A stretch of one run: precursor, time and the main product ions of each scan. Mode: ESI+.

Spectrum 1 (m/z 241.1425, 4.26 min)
166.085,30  191.009,100

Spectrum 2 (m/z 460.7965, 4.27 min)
89.059,48  103.076,100  124.117,35  133.085,40  177.112,63  177.129,51  191.132,36  195.115,47  231.133,44  263.119,54  288.836,57  321.245,33  347.013,47  347.165,39  351.238,39  384.691,38  391.166,45  440.977,34  448.913,41  452.025,46  458.344,46  460.795,46

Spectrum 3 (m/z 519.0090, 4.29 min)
89.062,41  103.076,100  117.092,25  118.082,20  124.080,27  125.095,23  133.087,99  147.104,31  177.112,44  196.085,23  261.132,25  293.143,21  324.876,22  362.835,21  403.224,21  437.233,32  474.147,26  486.370,25  491.260,26  498.491,71  507.503,87  514.328,22

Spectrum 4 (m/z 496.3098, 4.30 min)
89.062,47  103.073,50  104.073,28  117.090,81  133.085,100  133.101,44  145.091,24  147.100,33  148.108,25  161.113,28  166.088,27  177.114,30  221.141,21  239.139,25  257.105,21  283.101,21  327.212,38  341.211,29  360.871,21  366.353,27  474.274,31  491.591,25

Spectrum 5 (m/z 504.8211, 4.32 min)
89.060,89  102.074,40  105.082,47  113.057,39  117.092,89  133.087,53  147.099,39  165.116,38  177.110,40  178.116,34  233.190,36  234.069,53  248.936,35  275.125,34  297.180,39  323.069,35  327.077,36  416.749,53  432.487,47  502.613,34  503.291,40  504.822,100

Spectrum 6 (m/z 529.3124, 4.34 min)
89.059,76  103.080,19  131.105,12  133.085,26  147.102,12  177.103,16  190.120,15  232.126,18  272.115,13  283.176,19  312.183,14  341.804,13  358.378,15  370.154,15  404.430,20  479.897,14  507.508,17  512.868,16  526.831,16  527.334,26  527.655,17  529.311,100

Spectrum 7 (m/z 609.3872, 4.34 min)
89.058,13  90.065,14  133.086,53  152.060,16  155.099,13  159.109,12  177.114,32  205.047,12  234.075,11  262.874,13  263.160,15  283.177,17  371.222,12  387.820,14  393.189,14  401.246,13  577.240,14  587.912,13  588.822,13  607.308,15  607.327,16  609.383,100

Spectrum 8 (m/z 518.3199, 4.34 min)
89.061,23  103.076,50  117.096,43  133.085,67  140.042,20  147.100,39  153.059,30  177.112,22  209.079,19  222.146,25  226.951,22  265.164,18  279.183,17  338.230,21  404.987,23  459.834,22  461.471,21  498.495,35  505.566,20  507.502,100  508.210,36  516.494,19

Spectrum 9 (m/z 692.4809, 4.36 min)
89.076,9  95.087,10  117.090,14  147.105,7  167.068,8  205.142,14  209.139,9  247.031,8  309.196,8  329.175,9  425.184,9  426.396,10  450.816,8  458.982,10  459.810,9  533.085,10  594.320,8  620.030,8  678.768,8  687.681,8  690.411,8  692.480,100

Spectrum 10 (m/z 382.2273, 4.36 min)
89.059,28  131.111,33  133.082,100  156.096,43  161.121,42  187.092,32  191.136,27  203.053,19  216.136,52  236.156,36  237.987,30  268.946,37  288.830,32  306.146,28  316.827,27  321.112,36  359.868,31  364.273,38  371.214,25  371.241,31  380.000,41  380.272,56

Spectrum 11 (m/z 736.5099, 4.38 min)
103.072,8  133.094,4  147.097,6  197.084,3  217.131,3  233.066,4  240.067,3  277.090,4  364.865,3  365.222,5  383.268,3  428.423,5  472.022,4  499.302,3  531.281,4  579.963,3  602.181,4  605.301,4  638.770,4  675.730,5  676.445,3  736.507,100

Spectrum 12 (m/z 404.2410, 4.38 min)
103.075,42  117.092,23  147.102,11  161.114,16  165.100,9  197.093,9  222.927,8  224.132,13  232.112,8  243.125,9  249.215,7  254.165,7  263.195,7  318.023,8  330.119,8  350.878,11  358.692,8  368.876,13  388.887,9  401.768,11  402.232,8  404.238,100

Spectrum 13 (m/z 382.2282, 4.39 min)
117.094,100  123.112,27  129.091,54  178.121,33  181.163,39  203.108,30  203.907,63  241.864,25  247.876,65  291.217,42  292.966,14  302.889,54  320.892,79  331.175,30  332.863,38  342.239,34  344.155,54  361.417,38  362.196,27  366.854,69  370.940,39  376.886,44

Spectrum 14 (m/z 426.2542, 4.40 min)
103.077,24  117.091,4  118.026,5  127.118,4  129.091,5  131.067,4  133.084,6  177.114,4  178.015,4  187.111,5  202.804,5  228.972,4  275.161,6  293.906,6  299.166,6  304.187,4  354.858,5  359.200,5  373.228,5  424.243,4  424.483,5  426.249,100

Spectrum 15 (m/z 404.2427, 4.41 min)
103.074,30  117.113,19  127.076,32  143.077,26  158.094,28  159.097,39  202.109,26  203.075,30  223.155,17  235.154,24  239.153,17  264.985,17  265.147,20  274.345,23  285.170,17  307.115,20  314.840,22  319.911,17  360.186,39  366.981,16  371.207,26  404.238,100

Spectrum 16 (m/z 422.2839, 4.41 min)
87.080,16  103.076,100  104.082,17  123.116,16  131.104,19  133.087,83  147.100,73  161.119,25  165.099,25  177.112,40  177.166,17  191.128,19  203.010,16  205.145,16  216.133,19  237.155,18  238.144,19  246.143,20  291.111,17  297.184,24  304.193,17  305.174,18

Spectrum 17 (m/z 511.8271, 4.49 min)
89.059,31  91.079,14  103.076,100  117.091,50  133.087,26  147.100,54  161.130,22  177.110,35  178.119,12  180.102,20  191.126,22  235.157,17  237.171,16  239.141,12  359.198,12  426.268,14  475.278,16  498.503,19  507.505,30  508.011,14  509.239,16  509.345,20

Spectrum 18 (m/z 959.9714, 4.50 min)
178.119,38  193.137,41  252.931,25  271.045,22  359.118,25  392.941,36  399.150,27  426.255,23  498.923,31  521.214,22  534.130,35  545.040,23  649.223,24  658.274,26  689.223,21  690.069,21  723.880,27  864.019,25  878.584,22  957.367,29  957.650,44  959.977,100

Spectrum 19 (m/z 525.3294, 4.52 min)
85.064,20  87.045,35  89.056,15  103.077,100  104.081,17  117.090,52  133.085,56  147.103,37  161.116,21  175.133,28  177.118,33  191.130,38  235.154,29  281.195,19  303.183,17  377.879,18  419.234,16  449.276,19  506.944,27  507.958,19  522.300,20  522.820,24

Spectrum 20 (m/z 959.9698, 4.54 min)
305.088,22  326.080,24  379.114,24  397.131,24  404.144,18  422.101,26  474.287,19  502.132,21  643.873,29  668.144,25  690.718,20  716.030,25  742.194,19  752.224,19  793.748,24  844.626,18  871.238,24  890.258,24  901.998,18  913.493,25  934.263,21  959.965,100

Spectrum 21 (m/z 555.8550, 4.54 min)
87.059,30  103.077,100  117.092,56  133.087,84  147.102,65  161.120,55  175.098,43  177.110,81  249.168,34  283.165,46  377.230,29  389.386,33  419.229,29  427.132,29  460.172,32  461.289,36  468.088,30  478.320,32  535.325,31  536.492,29  553.382,41  555.854,91

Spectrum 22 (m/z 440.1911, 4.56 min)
89.060,23  186.991,15  189.171,14  205.000,16  214.985,25  215.142,24  217.155,20  232.990,21  235.171,35  247.008,19  251.115,15  269.019,14  293.030,20  311.028,14  367.029,39  431.184,30  431.211,24  431.286,14  431.337,20  431.676,25  437.234,13  440.187,100

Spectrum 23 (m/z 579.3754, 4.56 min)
89.060,5  103.076,3  175.096,3  177.111,5  195.054,3  220.150,2  360.225,3  365.797,3  416.231,4  422.015,3  429.221,3  451.284,3  454.340,3  463.351,3  482.552,3  486.153,3  499.325,3  525.052,3  546.148,3  577.337,5  577.854,3  579.373,100

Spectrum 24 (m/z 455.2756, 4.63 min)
85.065,3  89.061,4  103.076,24  117.091,13  133.084,6  147.102,14  158.094,3  161.119,9  165.106,6  173.110,3  180.105,3  191.130,7  209.130,6  231.136,3  238.154,3  282.178,3  311.201,4  383.021,3  452.256,6  452.793,13  453.299,5  455.273,100

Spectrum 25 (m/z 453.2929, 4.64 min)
89.062,19  103.076,100  117.091,40  133.086,27  147.102,67  158.092,24  161.117,30  169.114,9  177.112,33  191.127,10  202.117,11  209.128,15  219.121,8  221.140,8  253.161,14  282.183,9  283.179,13  285.167,8  311.199,12  387.252,8  391.234,10  453.297,14

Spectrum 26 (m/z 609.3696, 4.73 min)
89.056,3  103.074,15  117.092,4  131.075,3  133.088,10  147.101,22  162.118,3  171.113,3  173.118,3  175.133,6  177.116,4  191.127,4  244.156,3  268.158,4  373.218,2  407.227,3  485.829,3  588.069,3  606.352,6  606.887,24  607.383,18  609.365,100

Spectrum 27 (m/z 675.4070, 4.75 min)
89.060,6  103.077,12  117.091,14  131.066,4  147.100,11  153.094,5  161.116,6  173.120,4  177.112,5  205.159,4  223.094,4  235.176,6  270.155,4  279.269,4  293.204,4  397.253,5  501.741,5  567.330,6  614.697,4  672.918,15  673.431,15  675.402,100

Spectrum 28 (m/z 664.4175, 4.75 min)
101.064,28  103.074,78  103.095,45  117.094,71  131.135,28  133.086,69  147.101,94  161.118,55  177.112,100  199.063,32  199.098,35  246.148,41  280.690,34  304.176,29  355.244,29  435.713,28  462.925,28  554.326,33  623.757,28  629.864,28  662.370,51  664.410,35

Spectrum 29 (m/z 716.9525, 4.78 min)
117.091,100  131.106,57  134.092,58  158.092,57  163.096,41  191.142,42  205.112,40  240.111,41  271.150,45  275.160,43  297.191,48  345.950,63  355.237,47  450.282,45  479.810,39  536.066,84  595.054,46  597.988,46  671.388,38  680.714,39  685.256,44  714.462,38

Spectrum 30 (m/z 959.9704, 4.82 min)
207.061,13  236.112,24  242.013,12  270.200,10  281.139,14  391.053,10  395.478,22  415.073,9  472.223,19  653.737,16  687.755,11  700.077,23  751.620,12  780.373,22  788.185,12  790.026,11  812.672,15  855.503,14  888.238,9  940.566,9  957.029,12  959.979,100

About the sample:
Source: Homo sapiens
Mass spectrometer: maXis
This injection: extract: ethanol-water 1:1; clinical group: healthy; material: facial skin swab; method: C18 reverse phase, ESI positive, maXis
Dataset: Shiseido skin samples
